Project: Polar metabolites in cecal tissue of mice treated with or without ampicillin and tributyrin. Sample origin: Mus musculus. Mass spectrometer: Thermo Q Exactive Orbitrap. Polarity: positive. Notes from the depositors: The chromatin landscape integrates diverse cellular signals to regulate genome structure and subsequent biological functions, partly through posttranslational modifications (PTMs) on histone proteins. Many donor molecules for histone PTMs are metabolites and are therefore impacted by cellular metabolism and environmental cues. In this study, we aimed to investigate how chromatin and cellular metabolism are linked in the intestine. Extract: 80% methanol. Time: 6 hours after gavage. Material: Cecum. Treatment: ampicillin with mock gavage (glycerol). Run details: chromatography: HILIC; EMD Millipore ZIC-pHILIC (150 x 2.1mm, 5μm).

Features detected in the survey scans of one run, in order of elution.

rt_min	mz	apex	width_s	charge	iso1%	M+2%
3.05	190.107	4.6e5	22	1	9	-
3.05	59.061	2.6e5	67	-	-	-
3.05	102.128	1.9e5	11	-	-	-
3.05	170.118	1.8e5	14	-	-	-
3.05	188.128	1.4e5	16	-	-	-
3.05	194.118	1.3e5	29	-	-	-
3.05	284.331	1.3e5	16	1	21	-
3.05	102.055	1.2e5	74	-	-	-
3.05	253.155	1.1e5	27	-	-	-
3.05	416.215	7.7e4	31	-	-	-
3.05	702.540	7.1e5	58	-	-	-
3.05	796.583	3.0e5	43	-	-	-
3.05	690.506	2.0e5	65	-	-	-
3.05	818.602	1.3e5	16	-	-	-
3.05	740.556	1.1e5	31	-	-	-
3.05	864.645	7.4e4	25	-	-	-
3.08	134.081	8.7e5	34	1	6	-
3.08	194.085	6.5e5	29	1	9	4
3.08	90.055	5.7e5	59	-	-	-
3.08	246.170	5.1e5	18	1	13	-
3.08	150.112	1.5e5	31	-	-	-
3.08	112.087	1.2e5	89	-	-	-
3.08	158.081	7.9e4	31	-	-	-
3.08	394.290	7.1e4	34	-	-	-
3.08	730.572	2.5e5	49	-	-	-
3.08	794.567	2.1e5	65	-	-	-
3.08	777.560	1.9e5	58	-	-	-
3.08	870.693	1.1e5	42	-	-	-
3.11	100.112	7.7e5	107	-	-	-
3.11	86.060	3.8e5	83	-	-	-
3.11	106.086	1.3e5	29	-	-	-
3.11	99.055	1.2e5	16	-	-	-
3.11	128.071	9.4e4	70	-	-	-
3.11	703.547	2.8e5	29	-	-	-
3.11	778.572	2.6e5	61	-	-	-
3.11	755.540	2.2e5	36	-	-	-
3.11	714.506	1.8e5	43	-	-	-
3.11	637.305	1.5e5	107	-	-	-
3.11	805.555	1.4e5	52	-	-	-
3.11	720.549	1.4e5	40	-	-	-
